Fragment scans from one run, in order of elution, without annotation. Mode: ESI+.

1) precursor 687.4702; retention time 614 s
99.0849 ... 7
117.0934 ... 14
157.1235 ... 6
175.1353 ... 12
389.2506 ... 12
391.2324 ... 7
402.2563 ... 6
409.2668 ... 5
410.2603 ... 6
417.2670 ... 7
439.2762 ... 5
439.7799 ... 7
447.2913 ... 10
468.3024 ... 7
475.3088 ... 6
505.3299 ... 8
563.3777 ... 8
584.3802 ... 5
621.4139 ... 10
679.4581 ... 10
681.4394 ... 5
687.4647 ... 100

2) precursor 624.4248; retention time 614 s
117.0949 ... 12
157.1063 ... 5
186.1287 ... 5
216.9241 ... 4
226.9554 ... 4
233.1793 ... 4
389.2499 ... 5
409.2690 ... 5
433.2749 ... 4
438.2878 ... 7
447.2938 ... 8
489.8239 ... 4
496.3257 ... 4
505.3330 ... 7
549.3569 ... 4
563.3774 ... 6
607.4006 ... 7
621.3706 ... 4
621.4139 ... 13
622.0193 ... 7
622.4122 ... 4
624.4229 ... 100

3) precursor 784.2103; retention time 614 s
117.0954 ... 17
175.1360 ... 13
380.2468 ... 13
389.2533 ... 15
409.2675 ... 20
409.7713 ... 11
438.2882 ... 24
447.2918 ... 19
467.3108 ... 19
467.8108 ... 13
496.3327 ... 18
496.8307 ... 13
505.3353 ... 14
525.3524 ... 20
525.8536 ... 15
554.3712 ... 16
583.3912 ... 12
621.4182 ... 15
679.4609 ... 17
737.5015 ... 13
780.5198 ... 15
784.2083 ... 100

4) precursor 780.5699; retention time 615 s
117.0950 ... 60
157.1255 ... 52
175.1362 ... 43
186.1264 ... 40
233.1765 ... 44
380.2482 ... 47
389.2521 ... 43
409.2674 ... 81
438.2878 ... 82
447.2922 ... 75
467.3110 ... 100
496.3293 ... 69
505.3333 ... 60
525.3493 ... 94
525.8557 ... 40
554.3727 ... 47
554.8753 ... 44
563.3770 ... 43
583.3944 ... 43
621.4164 ... 63
679.4576 ... 54
737.5063 ... 62

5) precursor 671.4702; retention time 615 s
87.0486 ... 42
115.0805 ... 40
117.0951 ... 55
133.0891 ... 49
175.1366 ... 51
380.2489 ... 33
389.2513 ... 38
409.2675 ... 42
409.7729 ... 34
438.2907 ... 52
447.2918 ... 65
463.2848 ... 32
505.3321 ... 54
521.3298 ... 33
535.3470 ... 34
562.3640 ... 31
563.3795 ... 47
621.4182 ... 42
637.4156 ... 35
652.1996 ... 39
669.4297 ... 100
669.9302 ... 59

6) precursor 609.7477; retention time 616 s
81.0370 ... 2
87.0469 ... 3
117.0967 ... 6
175.1359 ... 6
233.1722 ... 3
240.9231 ... 2
313.2070 ... 2
351.2232 ... 4
380.2510 ... 3
389.2506 ... 7
390.2603 ... 2
409.2690 ... 4
438.2775 ... 2
447.2956 ... 6
448.2956 ... 3
467.3079 ... 6
496.3254 ... 2
505.3369 ... 7
525.3503 ... 4
561.3647 ... 2
563.3805 ... 4
609.7477 ... 100

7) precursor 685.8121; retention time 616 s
89.0647 ... 49
117.0950 ... 65
175.1356 ... 99
186.1251 ... 41
233.1778 ... 43
331.2121 ... 40
381.2367 ... 40
389.2522 ... 78
409.2621 ... 40
410.2636 ... 40
447.2951 ... 84
449.2776 ... 46
468.3026 ... 49
497.3241 ... 53
505.3318 ... 44
563.3757 ... 43
565.3586 ... 65
623.3873 ... 52
679.4603 ... 43
682.4528 ... 100
682.7862 ... 64
683.1253 ... 54

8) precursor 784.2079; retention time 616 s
117.0943 ... 15
175.1359 ... 15
380.2456 ... 14
389.2512 ... 16
409.2679 ... 22
438.2883 ... 26
438.7910 ... 14
447.2943 ... 18
467.3105 ... 24
467.8118 ... 11
496.3294 ... 22
496.8320 ... 13
505.3356 ... 13
525.3497 ... 22
525.8544 ... 12
554.3729 ... 17
563.3768 ... 12
583.3918 ... 16
621.4178 ... 14
679.4597 ... 14
737.5029 ... 17
784.2101 ... 100

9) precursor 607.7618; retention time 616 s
175.1375 ... 35
186.1272 ... 34
313.1994 ... 31
331.2166 ... 28
351.2212 ... 27
380.7486 ... 30
389.2533 ... 75
409.2702 ... 38
438.2928 ... 64
438.7894 ... 32
447.2944 ... 100
448.3008 ... 31
467.3058 ... 65
496.3387 ... 26
505.3351 ... 77
525.3530 ... 37
525.8544 ... 28
563.3815 ... 56
604.4151 ... 42
604.6584 ... 56
604.9030 ... 25
605.3909 ... 52

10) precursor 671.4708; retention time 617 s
87.0498 ... 42
115.0781 ... 56
117.0944 ... 87
133.0919 ... 42
157.1254 ... 47
175.1357 ... 75
233.1768 ... 51
389.2533 ... 77
405.2486 ... 46
409.2665 ... 54
438.2912 ... 44
447.2900 ... 80
463.2911 ... 52
477.2990 ... 46
505.3382 ... 64
521.3283 ... 41
525.3550 ... 44
563.3757 ... 70
621.4177 ... 45
652.1940 ... 50
669.4327 ... 100
669.9288 ... 99

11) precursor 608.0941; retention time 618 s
87.0483 ... 25
117.0953 ... 48
175.1367 ... 38
255.1596 ... 23
331.2098 ... 29
380.2437 ... 31
380.7460 ... 21
389.2523 ... 52
400.2659 ... 25
409.2720 ... 35
429.2816 ... 23
438.2927 ... 33
447.2924 ... 100
467.3069 ... 24
496.3307 ... 42
496.8290 ... 28
505.3320 ... 44
563.3809 ... 61
604.6548 ... 28
604.9103 ... 25
605.1647 ... 20
605.4047 ... 35

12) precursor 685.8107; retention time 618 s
117.0951 ... 100
157.1259 ... 32
175.1372 ... 48
389.2513 ... 53
391.2322 ... 33
409.7661 ... 35
438.2901 ... 54
438.7849 ... 29
439.2810 ... 40
447.2924 ... 69
449.2717 ... 41
468.3021 ... 37
468.7980 ... 39
497.3223 ... 38
505.3341 ... 51
621.4133 ... 44
679.4614 ... 34
681.4398 ... 39
682.4490 ... 55
682.7958 ... 71
683.1216 ... 36
683.4589 ... 31

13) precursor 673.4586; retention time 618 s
117.0943 ... 14
380.2451 ... 8
388.2449 ... 7
389.2501 ... 13
405.2492 ... 11
409.2646 ... 7
417.2667 ... 8
446.2863 ... 13
447.2907 ... 17
463.2912 ... 9
467.3105 ... 11
467.8110 ... 7
475.3073 ... 8
487.3286 ... 7
504.3306 ... 6
504.8297 ... 7
505.3310 ... 14
563.3705 ... 8
621.4138 ... 8
622.4217 ... 7
669.9365 ... 8
673.4547 ... 100

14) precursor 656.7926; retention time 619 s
87.0492 ... 42
99.0842 ... 28
115.0794 ... 33
117.0947 ... 55
175.1357 ... 57
313.2008 ... 36
380.2435 ... 31
389.2583 ... 38
409.2697 ... 26
424.2739 ... 29
447.2929 ... 100
448.2966 ... 35
453.2923 ... 27
467.3117 ... 34
477.3044 ... 37
496.3318 ... 27
505.3352 ... 60
563.3793 ... 55
621.4182 ... 51
651.4334 ... 32
652.4324 ... 33
654.4254 ... 42

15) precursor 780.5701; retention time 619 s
117.0947 ... 87
175.1355 ... 74
233.1768 ... 50
380.2466 ... 59
389.2520 ... 58
409.2692 ... 85
438.2891 ... 86
447.2946 ... 90
467.3107 ... 100
467.8103 ... 40
496.3303 ... 100
496.8349 ... 44
505.3342 ... 63
525.3517 ... 71
525.8522 ... 48
554.3705 ... 67
563.3770 ... 62
583.3939 ... 44
612.4142 ... 41
621.4169 ... 65
679.4586 ... 57
737.5049 ... 78

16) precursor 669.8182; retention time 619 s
87.0489 ... 41
115.0780 ... 30
117.0943 ... 100
157.1236 ... 35
175.1350 ... 40
226.9527 ... 29
389.2519 ... 48
405.2479 ... 35
446.2870 ... 35
447.2933 ... 70
467.3089 ... 42
504.3258 ... 31
505.3307 ... 31
563.3748 ... 43
621.4273 ... 33
666.4584 ... 43
666.6982 ... 68
666.9573 ... 62
667.2008 ... 32
667.4452 ... 62
667.7753 ... 44
668.1151 ... 53

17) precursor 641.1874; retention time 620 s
108.0899 ... 8
117.0949 ... 16
133.0866 ... 8
175.1362 ... 11
313.2038 ... 8
371.2373 ... 8
380.2472 ... 12
389.2537 ... 10
433.2768 ... 10
438.2913 ... 13
447.2950 ... 17
467.3094 ... 8
489.3235 ... 11
496.3424 ... 9
505.3322 ... 8
525.3491 ... 8
554.3771 ... 11
638.4252 ... 21
638.6653 ... 23
638.9183 ... 10
639.4326 ... 8
641.1843 ... 100

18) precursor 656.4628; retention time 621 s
117.0939 ... 63
157.1083 ... 38
186.1279 ... 35
233.1770 ... 44
313.2032 ... 40
389.2560 ... 68
419.2601 ... 55
424.2739 ... 75
438.2912 ... 38
447.2953 ... 69
453.2960 ... 43
467.3144 ... 43
477.3160 ... 40
482.3159 ... 70
496.3344 ... 42
505.3372 ... 55
535.3491 ... 43
563.3754 ... 47
593.3895 ... 42
621.4187 ... 100
651.4254 ... 63
652.9438 ... 52

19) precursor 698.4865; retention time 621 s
87.0497 ... 46
117.0958 ... 97
157.1251 ... 51
158.9683 ... 45
175.1350 ... 100
215.1472 ... 39
431.2832 ... 38
447.2932 ... 67
467.3090 ... 50
518.3422 ... 41
525.3522 ... 50
548.3666 ... 39
554.3744 ... 38
563.3663 ... 44
592.3970 ... 36
621.4208 ... 41
672.7797 ... 48
673.4534 ... 38
695.2375 ... 49
695.4726 ... 40
695.7329 ... 40
696.9615 ... 41

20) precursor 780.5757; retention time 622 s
117.0952 ... 73
175.1365 ... 50
186.1290 ... 40
233.1765 ... 33
380.2496 ... 64
389.2548 ... 53
409.2684 ... 63
438.2912 ... 95
447.2954 ... 72
467.3125 ... 100
467.8140 ... 47
496.3316 ... 88
496.8329 ... 38
505.3365 ... 56
525.3535 ... 62
525.8553 ... 42
554.3731 ... 60
563.3771 ... 34
583.3966 ... 34
621.4177 ... 38
679.4642 ... 52
737.5065 ... 57

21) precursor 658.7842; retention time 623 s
117.0946 ... 16
157.1243 ... 8
175.1348 ... 7
361.2215 ... 9
389.2539 ... 8
395.2582 ... 9
424.2714 ... 7
438.2938 ... 8
438.7922 ... 7
447.2957 ... 14
453.2928 ... 7
467.3174 ... 8
482.3190 ... 12
496.3354 ... 9
505.3326 ... 7
535.3494 ... 8
540.3579 ... 7
563.3818 ... 9
593.3860 ... 7
621.4131 ... 9
651.4262 ... 8
658.7853 ... 100

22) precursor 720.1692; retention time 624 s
87.0490 ... 43
99.0847 ... 52
115.0800 ... 60
117.0945 ... 100
157.1259 ... 65
175.1368 ... 75
177.1175 ... 44
233.1786 ... 47
409.2687 ... 35
431.2813 ... 34
432.7750 ... 38
447.2921 ... 53
505.3339 ... 56
563.3736 ... 38
621.4163 ... 82
679.4612 ... 42
699.4778 ... 39
699.9797 ... 37
716.4810 ... 71
716.8151 ... 90
717.1489 ... 63
717.4767 ... 38

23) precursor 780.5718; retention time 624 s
117.0946 ... 88
157.1254 ... 45
175.1364 ... 67
186.1275 ... 59
380.2472 ... 65
389.2528 ... 54
409.2693 ... 77
438.2900 ... 94
438.7920 ... 45
447.2933 ... 85
467.3121 ... 100
467.8112 ... 45
496.3314 ... 89
496.8333 ... 55
505.3347 ... 65
525.3539 ... 90
554.3737 ... 64
563.3763 ... 54
583.3956 ... 50
621.4191 ... 64
679.4594 ... 71
737.5023 ... 73

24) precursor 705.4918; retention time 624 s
117.0953 ... 100
157.1268 ... 68
175.1368 ... 74
233.1774 ... 51
313.2017 ... 45
389.2516 ... 59
409.2701 ... 46
438.2880 ... 66
447.2890 ... 43
467.3073 ... 46
496.8413 ... 46
505.3395 ... 56
525.3497 ... 42
563.3738 ... 74
584.3870 ... 43
621.4213 ... 48
679.4632 ... 70
688.7170 ... 78
689.2176 ... 49
701.8019 ... 45
702.1335 ... 71
703.4764 ... 52

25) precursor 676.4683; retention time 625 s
117.0939 ... 70
175.1341 ... 34
233.1753 ... 42
373.2359 ... 32
417.2607 ... 32
431.2773 ... 32
446.2885 ... 45
447.2915 ... 33
460.2996 ... 32
496.3305 ... 32
505.3355 ... 31
598.4039 ... 31
658.1163 ... 31
658.4513 ... 33
672.7870 ... 52
673.1238 ... 100
673.4581 ... 87
673.7898 ... 78
674.2117 ... 32
674.4619 ... 42
674.7069 ... 39
674.9447 ... 90

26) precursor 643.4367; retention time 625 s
117.0946 ... 7
175.1353 ... 5
375.2342 ... 7
389.2484 ... 6
431.2797 ... 7
433.2732 ... 7
447.2938 ... 8
467.3106 ... 5
491.3220 ... 5
505.3343 ... 9
525.8536 ... 5
549.3567 ... 6
554.3754 ... 5
563.3730 ... 8
621.4137 ... 5
640.4084 ... 11
640.9280 ... 33
641.1841 ... 54
641.4334 ... 40
641.6871 ... 24
641.9340 ... 11
643.4361 ... 100

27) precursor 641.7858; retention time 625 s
117.0944 ... 81
175.1358 ... 72
313.1982 ... 66
380.2459 ... 58
389.2555 ... 73
409.2683 ... 58
431.2809 ... 54
431.7803 ... 48
433.2805 ... 82
438.2909 ... 77
446.2858 ... 48
447.2890 ... 66
460.3048 ... 67
467.3069 ... 85
491.3271 ... 72
496.3303 ... 55
505.3342 ... 100
518.3435 ... 54
525.3484 ... 56
563.3815 ... 72
607.4014 ... 62
621.4190 ... 77

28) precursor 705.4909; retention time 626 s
99.0841 ... 54
115.0796 ... 36
117.0947 ... 100
157.1265 ... 50
175.1370 ... 92
226.9526 ... 38
233.1784 ... 34
313.1997 ... 35
380.2499 ... 32
447.2875 ... 48
449.2725 ... 33
467.3110 ... 34
468.2985 ... 54
487.3311 ... 32
526.3378 ... 42
621.4176 ... 56
623.4060 ... 34
679.4600 ... 42
688.9620 ... 51
701.8021 ... 39
702.4726 ... 30
703.4758 ... 34

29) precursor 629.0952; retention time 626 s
117.0944 ... 7
175.1344 ... 4
233.1756 ... 4
313.2003 ... 4
331.2107 ... 6
371.2410 ... 4
380.2443 ... 3
389.2483 ... 5
409.2635 ... 6
438.2911 ... 5
438.7906 ... 3
447.2932 ... 9
448.2925 ... 3
467.3142 ... 4
468.3096 ... 3
496.8242 ... 3
505.3331 ... 8
563.3768 ... 7
564.3826 ... 3
621.4174 ... 8
622.4257 ... 3
629.0971 ... 100

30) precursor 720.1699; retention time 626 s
87.0509 ... 57
99.0836 ... 77
115.0791 ... 36
117.0945 ... 100
133.0889 ... 49
157.1261 ... 38
175.1367 ... 79
389.2507 ... 61
431.2834 ... 36
447.2940 ... 60
461.7924 ... 38
496.3280 ... 36
548.3530 ... 66
563.3685 ... 39
621.4161 ... 44
667.4327 ... 62
679.4592 ... 68
699.9597 ... 48
700.2145 ... 39
716.4680 ... 61
716.8116 ... 72
717.1465 ... 59

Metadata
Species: Mus musculus
MS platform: impact
Sample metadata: health: Chagas disease (infected); infection phase: post; treatment: Trypanosoma cruzi infection (CL+Luc); latitude and longitude as deposited: 32.84 N, 117.26 W; method: LC-MS C18 positive ESI, maXis Impact; time: day 14 post-infection; material: feces; extract: 50% methanol
MassIVE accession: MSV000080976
